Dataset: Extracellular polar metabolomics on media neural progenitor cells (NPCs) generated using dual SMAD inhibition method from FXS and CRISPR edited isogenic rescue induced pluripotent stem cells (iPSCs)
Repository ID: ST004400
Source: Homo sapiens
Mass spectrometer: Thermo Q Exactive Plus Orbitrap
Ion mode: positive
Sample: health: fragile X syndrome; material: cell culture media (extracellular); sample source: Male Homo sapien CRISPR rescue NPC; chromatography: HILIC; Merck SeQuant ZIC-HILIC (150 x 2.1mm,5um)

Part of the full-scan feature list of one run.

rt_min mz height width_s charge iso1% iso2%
8.62 255.043 1.1e5 11 - - -
8.62 103.123 1.1e5 46 - - -
8.62 198.076 9.3e4 11 - - -
8.62 260.055 8.1e4 10 - - -
8.64 161.165 1.7e5 78 - - -
8.64 271.021 1.4e5 10 - - -
8.64 184.027 1.2e5 10 - - -
8.64 203.223 9.0e4 93 - - -
8.64 273.253 7.5e4 23 - - -
8.64 203.081 6.1e4 19 - - -
8.64 169.046 4.9e4 7 - - -
8.67 222.181 1.4e5 103 - - -
8.67 160.097 9.5e4 79 - - -
8.67 277.038 9.5e4 10 - - -
8.67 196.039 9.4e4 19 - - -
8.67 249.039 7.4e4 10 - - -
8.67 363.137 6.1e4 23 - - -
8.67 122.086 5.9e4 76 - - -
8.69 179.118 4.0e5 69 - - -
8.69 148.060 3.5e5 11 - - -
8.69 170.081 2.2e5 23 - - -
8.69 180.138 2.1e5 24 - - -
8.69 180.062 1.9e5 20 - - -
8.69 135.092 1.6e5 73 - - -
8.69 118.091 1.4e5 91 - - -
8.69 222.112 1.3e5 46 - - -
8.69 168.149 1.1e5 37 - - -
8.69 150.102 1.1e5 56 - - -
8.69 232.040 1.0e5 36 - - -
8.69 127.106 8.9e4 88 - - -
8.69 200.058 5.6e4 10 - - -
8.69 150.091 5.1e4 9 - - -
8.72 144.982 4.7e5 233 - - -
8.72 124.041 1.3e5 16 - - -
8.72 105.106 9.6e4 22 - - -
8.72 212.004 8.7e4 11 - - -
8.72 96.064 6.1e4 16 - - -
8.72 155.137 5.3e4 19 - - -
8.74 159.076 1.5e5 24 - - -
8.74 380.200 7.6e4 23 - - -
8.74 200.139 7.5e4 95 - - -
8.76 153.121 1.1e5 75 - - -
8.76 143.118 1.0e5 98 - - -
8.76 180.102 8.1e4 86 - - -
8.76 149.107 8.1e4 39 - - -
8.76 207.112 7.4e4 20 - - -
8.76 271.035 7.2e4 6 - - -
8.76 209.128 5.4e4 16 - - -
8.79 203.048 2.0e5 11 - - -
8.79 160.181 1.3e5 80 - - -
8.79 262.050 9.9e4 23 - - -
8.79 176.103 9.7e4 9 - - -
8.79 198.085 7.4e4 9 - - -
8.79 355.011 6.1e4 9 - - -
8.81 152.070 2.8e5 20 - - -
8.81 187.144 1.0e5 82 - - -
8.81 226.082 7.8e4 10 - - -
8.81 129.055 5.9e4 20 - - -
8.81 221.128 5.2e4 12 - - -
8.84 105.045 7.7e4 171 - - -
8.84 198.160 7.4e4 49 - - -
8.84 259.190 6.3e4 9 - - -
8.84 190.155 5.4e4 19 - - -
8.84 128.082 5.3e4 20 - - -
8.84 130.134 4.9e4 10 - - -
8.86 206.055 8.3e4 16 - - -
8.86 137.107 7.4e4 89 - - -
8.86 175.107 5.6e4 16 - - -
8.88 122.096 6.3e4 26 - - -
8.88 241.118 4.9e4 14 - - -
8.91 112.095 1.6e5 88 - - -
8.91 148.133 1.2e5 13 - - -
8.91 166.064 6.5e4 14 - - -
8.91 208.133 6.1e4 70 - - -
8.91 164.070 5.4e4 23 - - -
8.91 226.155 5.0e4 16 - - -
8.93 163.133 4.7e4 13 - - -
8.96 73.077 1.9e5 99 - - -
8.96 147.149 8.1e4 45 - - -
8.96 138.091 5.7e4 9 - - -
8.98 235.996 2.7e5 19 - - -
8.98 381.079 6.3e4 19 - - -
9.00 100.022 2.2e5 14 - - -
9.00 158.117 9.2e4 85 - - -
9.00 167.092 7.3e4 10 - - -
9.00 310.114 6.3e4 30 - - -
9.00 255.028 5.8e4 10 - - -
9.00 277.010 5.6e4 13 - - -
9.00 257.978 5.6e4 20 - - -
9.00 212.084 5.3e4 23 - - -
9.00 202.107 4.7e4 12 - - -
9.00 124.052 4.3e4 9 - - -
9.03 296.054 6.3e4 14 - - -
9.03 215.102 4.1e4 19 - - -
9.05 298.101 2.6e5 10 - - -
9.05 214.099 6.7e4 36 - - -
9.05 277.150 6.3e4 10 - - -
9.08 221.003 1.4e5 14 - - -
9.08 132.987 9.7e4 12 - - -
9.08 172.071 9.4e4 14 - - -
9.08 180.087 6.8e4 68 - - -
9.08 222.116 6.0e4 35 - - -
9.08 257.113 5.5e4 16 - - -
9.08 439.975 5.0e4 7 - - -
9.08 163.123 5.0e4 13 - - -
9.10 176.118 4.8e5 53 - - -
9.10 164.118 4.1e5 53 - - -
9.10 182.129 2.8e5 70 - - -
9.10 167.118 1.9e5 86 - - -
9.10 166.134 1.3e5 65 - - -
9.10 213.087 1.1e5 7 - - -
9.10 159.092 1.0e5 49 - - -
9.10 251.096 8.7e4 42 - - -
9.10 88.079 8.4e4 9 - - -
9.10 71.061 7.8e4 78 - - -
9.10 214.126 7.2e4 62 - - -
9.10 207.113 6.8e4 26 - - -
9.10 188.092 6.5e4 55 - - -
9.10 218.092 6.3e4 20 - - -
9.10 234.123 5.6e4 10 - - -
9.10 193.046 5.0e4 12 - - -
9.10 227.102 4.1e4 6 - - -
9.12 183.113 3.2e5 103 - - -
9.12 150.077 1.9e5 48 - - -
9.12 298.052 1.1e5 20 - - -
9.12 174.102 9.8e4 88 - - -
9.12 288.978 6.6e4 14 - - -
9.12 251.054 5.7e4 9 - - -
9.12 150.091 5.3e4 20 - - -
9.12 128.143 5.2e4 19 - - -
9.12 75.056 4.8e4 46 - - -
9.15 116.126 6.1e4 79 - - -
9.15 204.087 5.7e4 86 - - -
9.17 225.123 6.6e4 60 - - -
9.20 150.055 6.6e4 60 - - -
9.20 96.064 6.4e4 42 - - -
9.20 132.113 5.3e4 9 - - -
9.20 89.060 4.3e4 16 - - -
9.22 185.165 9.2e4 118 - - -
9.22 120.091 8.8e4 96 - - -
9.22 180.149 4.7e4 26 - - -
9.22 131.129 4.2e4 12 - - -
9.24 237.196 5.8e4 26 - - -
9.24 281.190 4.9e4 47 - - -
9.27 118.082 1.4e5 39 - - -
9.27 105.099 1.0e5 62 - - -
9.27 96.958 5.9e4 14 - - -
9.27 122.077 5.3e4 36 - - -
9.27 212.084 5.2e4 14 - - -
9.27 134.071 5.0e4 19 - - -
9.27 172.144 4.9e4 33 - - -
9.32 106.099 1.2e5 145 - - -
9.32 142.106 7.9e4 66 - - -
9.32 253.147 7.0e4 36 - - -
9.32 152.082 5.5e4 72 - - -
9.34 263.013 1.2e5 13 - - -
9.34 190.993 6.0e4 7 - - -
9.34 243.027 5.8e4 9 - - -
9.34 202.107 4.8e4 16 - - -
9.34 235.080 4.7e4 7 - - -
9.34 284.995 4.7e4 9 - - -
9.34 164.070 4.4e4 26 - - -
9.34 191.040 4.1e4 14 - - -
9.36 311.944 5.3e4 39 - - -
9.36 142.050 5.3e4 23 - - -
9.36 156.102 5.3e4 19 - - -
9.36 71.069 4.5e4 23 - - -
9.39 152.057 5.5e4 56 - - -
9.39 161.071 4.9e4 37 - - -
9.39 380.199 4.1e4 20 - - -
9.41 331.147 2.9e5 13 - - -
9.41 291.154 1.9e5 13 - - -
9.41 83.086 4.6e4 12 - - -
9.41 108.081 3.6e4 9 - - -
9.44 309.165 4.6e5 13 1 15 -
9.44 144.102 1.1e5 56 - - -
9.44 136.076 8.0e4 27 - - -
9.44 116.090 7.0e4 119 - - -
9.44 161.096 6.2e4 43 - - -
9.44 328.207 5.9e4 39 - - -
9.44 209.128 5.1e4 22 - - -
9.46 162.102 1.4e5 112 - - -
9.46 145.170 6.4e4 53 - - -
9.46 138.091 5.4e4 33 - - -
9.46 211.144 5.3e4 7 - - -
9.46 100.087 4.9e4 16 - - -
9.46 313.175 4.5e4 9 - - -
9.48 312.212 4.8e4 37 - - -
9.48 259.950 4.7e4 19 - - -
9.48 172.108 4.7e4 12 - - -
9.51 326.228 9.0e4 85 - - -
9.51 140.959 4.8e4 10 - - -
9.51 192.102 4.6e4 29 - - -
9.53 142.026 4.9e4 14 - - -
9.53 237.123 4.5e4 12 - - -
9.56 259.190 5.4e4 39 - - -
9.56 156.138 4.9e4 24 - - -
9.58 351.937 4.8e4 29 - - -
9.58 112.040 4.2e4 19 - - -
9.60 150.112 5.6e4 36 - - -
9.60 358.218 5.2e4 16 - - -
9.60 218.124 5.1e4 6 - - -
9.60 97.040 4.6e4 12 - - -
9.60 272.185 4.1e4 12 - - -
9.63 118.082 1.3e5 46 - - -
9.63 278.247 6.9e4 70 - - -
9.63 339.264 6.4e4 56 - - -
9.63 273.253 6.1e4 29 - - -
9.63 178.992 5.7e4 7 - - -
9.63 212.084 5.1e4 14 - - -
9.63 144.927 4.5e4 13 - - -
9.65 375.937 6.3e4 92 - - -
9.65 223.074 5.9e4 12 - - -
9.65 243.032 5.6e4 16 - - -
9.65 132.113 4.8e4 23 - - -
9.65 223.107 4.8e4 19 - - -
9.65 215.102 4.2e4 9 - - -
9.68 209.149 2.3e5 65 - - -
9.68 260.044 1.1e5 14 - - -
9.68 155.129 7.0e4 86 - - -
9.68 148.144 5.9e4 14 - - -
9.68 198.001 4.7e4 20 - - -
9.68 107.107 4.4e4 13 - - -
9.68 181.133 4.3e4 9 - - -
9.70 244.066 1.4e5 13 - - -
9.70 163.133 7.7e4 36 - - -
9.70 301.070 7.4e4 10 - - -
9.70 319.072 5.4e4 7 - - -
9.70 417.376 4.5e4 12 - - -
9.72 302.168 5.8e4 21 - - -
9.72 173.201 4.8e4 9 - - -
9.75 202.155 4.9e4 27 - - -
9.77 149.107 6.3e4 40 - - -
9.77 90.081 4.2e4 14 - - -
9.80 91.054 1.0e5 10 - - -
9.80 122.006 6.8e4 10 - - -
9.80 217.116 4.9e4 11 - - -
9.80 204.123 4.8e4 11 - - -
9.84 104.101 2.6e5 21 - - -
9.84 118.082 1.1e5 54 - - -
9.84 147.055 4.7e4 16 - - -
9.84 127.039 4.2e4 14 - - -
9.87 182.084 1.4e5 23 - - -
9.87 133.133 7.3e4 40 - - -
9.87 186.076 4.1e4 17 - - -
9.89 104.073 1.9e5 19 - - -
9.89 104.121 1.6e5 6 - - -
9.89 104.093 1.5e5 10 - - -
9.89 238.176 5.9e4 55 - - -
9.89 220.925 5.4e4 56 - - -
9.92 212.212 1.7e5 80 - - -
9.92 278.903 8.6e4 78 - - -
9.92 535.229 6.7e4 27 - - -
9.92 180.044 6.3e4 86 - - -
9.92 91.095 5.9e4 27 - - -
9.92 208.133 5.6e4 16 - - -
9.92 228.170 4.8e4 6 - - -
9.92 197.017 3.8e4 11 - - -
9.94 221.186 3.2e5 20 - - -
9.94 175.119 1.3e5 20 - - -
9.94 96.958 6.1e4 24 - - -
9.94 190.134 5.7e4 13 - - -
9.94 142.050 5.7e4 21 - - -
9.96 359.153 1.4e5 10 - - -
9.96 140.126 8.8e4 98 - - -
9.96 248.196 8.7e4 105 - - -
9.99 104.113 3.4e5 17 - - -
9.99 141.051 1.9e5 95 - - -
9.99 140.070 8.5e4 40 - - -
9.99 381.135 7.6e4 10 - - -
9.99 173.139 7.3e4 13 - - -
9.99 89.073 6.8e4 57 - - -
9.99 140.021 3.8e4 10 - - -
10.01 104.096 2.7e5 11 - - -
10.01 104.098 2.2e5 10 - - -
10.01 217.129 1.9e5 10 - - -
10.01 113.109 7.2e4 14 - - -
10.01 417.376 6.5e4 10 - - -
10.01 160.076 4.4e4 10 - - -
10.01 107.107 3.4e4 9 - - -
10.03 331.147 1.7e5 14 - - -
10.03 284.125 7.1e4 57 - - -
10.03 383.217 5.7e4 83 - - -
10.03 388.341 5.0e4 10 - - -
10.03 182.081 4.4e4 13 - - -
10.06 291.155 2.4e5 13 - - -
10.06 147.149 5.9e4 26 - - -
10.06 295.150 5.2e4 13 - - -
10.08 248.233 6.1e4 11 - - -
10.08 117.139 5.9e4 34 - - -
10.11 265.092 1.4e5 27 - - -
10.11 237.163 5.4e4 26 - - -
10.11 145.047 5.1e4 24 - - -
10.11 178.126 4.0e4 9 - - -
10.13 265.123 2.3e5 20 - - -
10.13 126.037 1.2e5 24 - - -
10.13 118.090 1.0e5 7 - - -
10.13 261.088 9.0e4 57 - - -
10.13 136.076 6.6e4 16 - - -
10.13 192.102 6.0e4 49 - - -
10.13 197.008 5.7e4 47 - - -
10.13 208.108 4.0e4 11 - - -
10.15 283.122 3.9e5 129 - - -
10.15 163.098 3.7e5 30 - - -
10.15 123.068 2.3e5 29 - - -
10.15 142.122 6.6e4 39 - - -
10.15 264.973 5.8e4 16 - - -
10.15 171.153 5.1e4 23 - - -
10.15 128.082 4.3e4 19 - - -
10.18 265.130 1.3e5 30 - - -
10.18 124.052 5.8e4 17 - - -
10.18 220.133 5.7e4 10 - - -
10.18 87.056 5.4e4 24 - - -
10.18 428.097 5.2e4 7 - - -
10.18 237.196 5.2e4 45 - - -
10.20 122.065 7.2e4 20 - - -
10.20 184.073 5.9e4 9 - - -
10.23 229.166 1.6e5 14 - - -
10.23 449.077 7.6e4 17 - - -
10.23 156.138 6.7e4 10 - - -
10.23 103.123 6.1e4 45 - - -
10.23 105.074 5.3e4 24 - - -
10.23 192.138 5.1e4 29 - - -
10.23 215.175 4.7e4 19 - - -
10.23 171.138 3.6e4 13 - - -
10.25 427.095 3.4e5 14 - - -
10.25 382.190 1.0e5 22 - - -
10.25 118.090 8.9e4 17 - - -
10.25 204.123 8.3e4 17 - - -
10.25 259.950 7.8e4 59 - - -
10.25 247.176 6.4e4 17 - - -
10.25 253.147 5.1e4 13 - - -
10.25 112.089 4.4e4 33 - - -
10.25 149.107 3.9e4 13 - - -
10.27 265.073 8.9e4 13 - - -
10.27 487.204 5.9e4 10 - - -
10.27 212.118 5.7e4 73 - - -
10.27 208.133 5.7e4 9 - - -
10.27 82.066 5.6e4 11 - - -
10.27 150.102 5.5e4 115 - - -
10.27 283.174 4.4e4 19 - - -
10.27 267.099 4.3e4 13 - - -
10.30 311.945 6.8e4 37 - - -
10.30 196.144 6.3e4 11 - - -
10.30 142.050 5.5e4 14 - - -
10.30 128.107 5.0e4 30 - - -
10.30 122.096 4.9e4 73 - - -
10.30 225.123 3.9e4 11 - - -
10.32 464.129 1.3e5 14 - - -
10.32 206.025 1.2e5 9 - - -
10.32 278.994 6.6e4 93 - - -
10.32 145.047 5.4e4 10 - - -
10.32 165.068 5.0e4 23 - - -
10.34 295.093 3.3e5 11 - - -
10.34 141.085 2.0e5 37 - - -
10.34 263.096 1.1e5 26 - - -
10.34 96.958 7.3e4 32 - - -
10.34 220.133 5.6e4 7 - - -
10.34 313.104 5.5e4 9 - - -
10.34 91.095 5.2e4 10 - - -
10.37 247.101 7.9e4 33 - - -
10.37 240.109 7.0e4 14 - - -
10.37 163.144 4.9e4 29 - - -
10.37 114.105 4.0e4 20 - - -
10.39 175.144 2.1e5 24 - - -
10.39 113.029 1.1e5 34 - - -
10.39 280.983 6.2e4 53 - - -
10.42 128.953 2.8e5 93 - - -
10.42 149.082 7.4e4 52 - - -
10.42 215.102 5.4e4 14 - - -
10.42 207.017 4.8e4 33 - - -
10.44 134.118 1.1e5 33 - - -
10.44 222.123 6.7e4 47 - - -
10.44 137.107 6.4e4 186 - - -
10.44 236.139 6.4e4 37 - - -
10.46 218.936 6.0e4 53 - - -
10.46 190.097 5.2e4 30 - - -
10.46 351.937 4.1e4 16 - - -
10.49 452.880 1.1e5 91 - - -
10.49 298.197 8.9e4 27 - - -
10.49 206.129 6.1e4 12 - - -
10.49 147.149 5.9e4 81 - - -
10.49 292.186 5.9e4 13 - - -
10.49 167.093 5.5e4 71 - - -
10.49 117.139 5.1e4 19 - - -
10.49 140.021 4.5e4 17 - - -
10.49 101.116 4.3e4 12 - - -
10.51 196.116 7.7e4 49 - - -
10.51 122.006 7.7e4 47 - - -
10.51 210.124 7.0e4 110 - - -
10.51 132.089 3.7e4 9 - - -
10.54 105.106 8.6e4 22 - - -
10.54 365.105 5.6e4 19 - - -
10.54 310.114 5.4e4 211 - - -
10.54 75.094 3.3e4 9 - - -
10.56 300.969 8.2e4 12 - - -
10.56 356.964 5.2e4 17 - - -
10.56 136.076 5.0e4 154 - - -
10.56 172.133 4.8e4 12 - - -
10.56 205.097 4.7e4 9 - - -
